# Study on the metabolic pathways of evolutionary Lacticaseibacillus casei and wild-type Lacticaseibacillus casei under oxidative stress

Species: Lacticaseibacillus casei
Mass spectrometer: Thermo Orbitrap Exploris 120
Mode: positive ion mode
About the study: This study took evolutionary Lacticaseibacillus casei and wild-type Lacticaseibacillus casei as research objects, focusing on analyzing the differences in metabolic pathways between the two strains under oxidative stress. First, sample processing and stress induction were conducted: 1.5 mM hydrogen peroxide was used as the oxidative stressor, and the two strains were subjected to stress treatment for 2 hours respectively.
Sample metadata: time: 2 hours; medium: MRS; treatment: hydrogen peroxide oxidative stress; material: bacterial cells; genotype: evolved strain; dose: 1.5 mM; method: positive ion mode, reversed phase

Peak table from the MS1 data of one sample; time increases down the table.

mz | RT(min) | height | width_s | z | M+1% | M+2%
225.1234 | 3.45 | 2.1e6 | 3 | - | - | -
231.1128 | 3.45 | 2.0e6 | 2 | - | - | -
492.3018 | 3.46 | 8.2e6 | 3 | 1 | 22 | -
456.2817 | 3.46 | 6.2e6 | 3 | 1 | 20 | -
180.1019 | 3.46 | 5.9e6 | 2 | - | - | -
326.1236 | 3.46 | 5.2e6 | 3 | - | - | -
543.3142 | 3.46 | 4.4e6 | 4 | 1 | 23 | -
72.4895 | 3.46 | 4.2e6 | 2 | - | - | -
440.2506 | 3.46 | 3.7e6 | 2 | 1 | 24 | 26
213.1597 | 3.46 | 2.2e6 | 2 | - | - | -
756.4258 | 3.46 | 2.1e6 | 2 | 1 | 32 | -
418.2644 | 3.46 | 4.9e6 | 2 | 1 | 21 | -
482.2974 | 3.46 | 4.6e6 | 2 | 1 | 38 | -
767.3703 | 3.46 | 3.8e6 | 2 | 2 | 110 | -
553.7962 | 3.46 | 3.4e6 | 3 | 2 | 74 | -
378.7162 | 3.46 | 2.9e6 | 2 | 2 | 29 | -
429.2705 | 3.46 | 2.5e6 | 3 | - | - | -
304.1655 | 3.47 | 4.4e6 | 3 | 1 | 15 | -
252.1524 | 3.47 | 3.3e6 | 2 | 2 | 36 | -
772.4212 | 3.47 | 3.1e6 | 3 | - | - | -
520.2775 | 3.47 | 3.1e6 | 3 | 1 | 38 | -
556.7729 | 3.47 | 2.3e6 | 2 | 2 | 42 | -
571.3089 | 3.47 | 1.3e7 | 2 | 1 | 28 | 9
513.3031 | 3.47 | 1.0e7 | 2 | 1 | 27 | -
824.9022 | 3.47 | 7.1e6 | 2 | 2 | 98 | -
527.3186 | 3.47 | 5.5e6 | 2 | 1 | 20 | -
274.1761 | 3.47 | 4.2e6 | 3 | - | - | -
300.1555 | 3.47 | 3.7e6 | 5 | - | - | -
749.3713 | 3.47 | 3.7e6 | 3 | 2 | 82 | -
320.1241 | 3.47 | 3.0e6 | 2 | - | - | -
453.2098 | 3.47 | 2.7e6 | 2 | 1 | 26 | -
481.2294 | 3.47 | 1.9e6 | 3 | - | - | -
245.1859 | 3.48 | 1.0e7 | 2 | 1 | 11 | -
748.3624 | 3.48 | 2.4e6 | 2 | 2 | 91 | -
667.3407 | 3.48 | 2.3e6 | 2 | 2 | 65 | -
380.1816 | 3.48 | 2.1e6 | 3 | - | - | -
525.2853 | 3.48 | 9.7e6 | 3 | 2 | 59 | -
332.1951 | 3.48 | 3.3e6 | 3 | 2 | 43 | -
408.2496 | 3.48 | 2.5e6 | 2 | - | - | -
366.2024 | 3.48 | 2.1e6 | 4 | - | - | -
360.1919 | 3.49 | 4.8e6 | 3 | 1 | 24 | 17
350.2070 | 3.49 | 4.1e6 | 2 | - | - | -
495.8018 | 3.49 | 2.9e6 | 2 | 2 | 43 | -
774.3946 | 3.49 | 9.3e6 | 2 | 2 | 93 | -
341.2170 | 3.49 | 7.1e6 | 2 | 1 | 18 | -
386.2748 | 3.49 | 4.7e6 | 2 | 1 | 20 | -
468.2451 | 3.49 | 3.4e6 | 2 | 1 | 24 | -
535.7956 | 3.49 | 3.3e6 | 2 | 2 | 66 | -
169.0760 | 3.49 | 3.1e6 | 2 | - | - | -
284.1857 | 3.49 | 2.1e6 | 2 | 2 | 28 | -
461.2868 | 3.50 | 8.3e6 | 4 | - | - | -
116.0706 | 3.50 | 5.6e6 | 3 | - | - | -
636.2703 | 3.50 | 5.4e6 | 4 | 1 | 37 | -
723.3313 | 3.50 | 4.2e6 | 3 | 1 | 38 | -
423.7262 | 3.50 | 2.6e6 | 2 | - | - | -
369.7053 | 3.50 | 3.9e6 | 3 | 2 | 37 | -
537.8129 | 3.50 | 3.5e6 | 2 | 2 | 61 | -
537.2303 | 3.50 | 2.1e6 | 2 | - | - | -
508.2969 | 3.50 | 2.1e6 | 3 | - | - | -
536.3279 | 3.51 | 7.4e6 | 4 | 1 | 25 | -
302.1500 | 3.51 | 5.7e6 | 4 | - | - | -
397.2083 | 3.51 | 1.2e7 | 2 | 1 | 21 | -
322.1762 | 3.51 | 8.7e6 | 2 | 1 | 18 | -
446.2594 | 3.51 | 3.0e6 | 2 | 1 | 27 | -
430.7112 | 3.51 | 2.9e6 | 3 | 2 | 55 | -
330.2388 | 3.52 | 1.1e7 | 2 | 1 | 17 | -
372.1767 | 3.52 | 6.6e6 | 2 | 1 | 18 | -
442.2649 | 3.52 | 6.5e6 | 3 | 1 | 19 | -
860.4152 | 3.52 | 4.6e6 | 3 | 1 | 45 | 16
620.3493 | 3.52 | 4.0e6 | 4 | 1 | 40 | -
339.2027 | 3.52 | 3.5e6 | 3 | - | - | -
302.1825 | 3.52 | 3.0e6 | 3 | - | - | -
484.3130 | 3.52 | 2.8e6 | 2 | 1 | 28 | -
470.2969 | 3.52 | 2.4e6 | 3 | 1 | 26 | -
894.4683 | 3.52 | 1.3e7 | 2 | 2 | 88 | -
632.3140 | 3.52 | 1.3e7 | 2 | 1 | 31 | -
462.2908 | 3.52 | 5.7e6 | 3 | 1 | 17 | -
676.3306 | 3.52 | 4.1e6 | 2 | 1 | 30 | -
582.8223 | 3.52 | 4.0e6 | 4 | 2 | 53 | -
425.2394 | 3.52 | 3.2e6 | 3 | 1 | 24 | -
382.7189 | 3.52 | 2.9e6 | 2 | 2 | 40 | -
324.1975 | 3.52 | 2.5e6 | 3 | 2 | 32 | -
489.2722 | 3.52 | 2.4e6 | 3 | - | - | -
328.1868 | 3.52 | 2.3e6 | 2 | - | - | -
387.2605 | 3.52 | 2.2e6 | 3 | - | - | -
764.4306 | 3.52 | 1.5e7 | 2 | 1 | 40 | 12
635.3405 | 3.52 | 1.1e7 | 4 | - | - | -
359.2290 | 3.52 | 6.1e6 | 6 | - | - | -
336.1919 | 3.52 | 2.6e6 | 4 | - | - | -
443.2498 | 3.52 | 2.0e6 | 4 | 2 | 35 | -
417.2133 | 3.53 | 4.7e6 | 3 | 1 | 21 | -
261.6573 | 3.53 | 3.8e6 | 2 | 2 | 29 | -
497.2359 | 3.53 | 3.6e6 | 2 | 1 | 27 | -
550.2513 | 3.53 | 2.6e6 | 2 | 1 | 29 | -
380.1817 | 3.53 | 2.0e6 | 2 | - | - | -
342.2387 | 3.53 | 6.2e6 | 2 | 1 | 20 | -
553.2985 | 3.53 | 4.3e6 | 2 | 1 | 26 | -
332.2181 | 3.54 | 1.5e7 | 3 | 1 | 17 | -
638.8306 | 3.54 | 1.1e7 | 2 | 2 | 70 | -
360.2129 | 3.54 | 9.1e6 | 4 | 1 | 18 | -
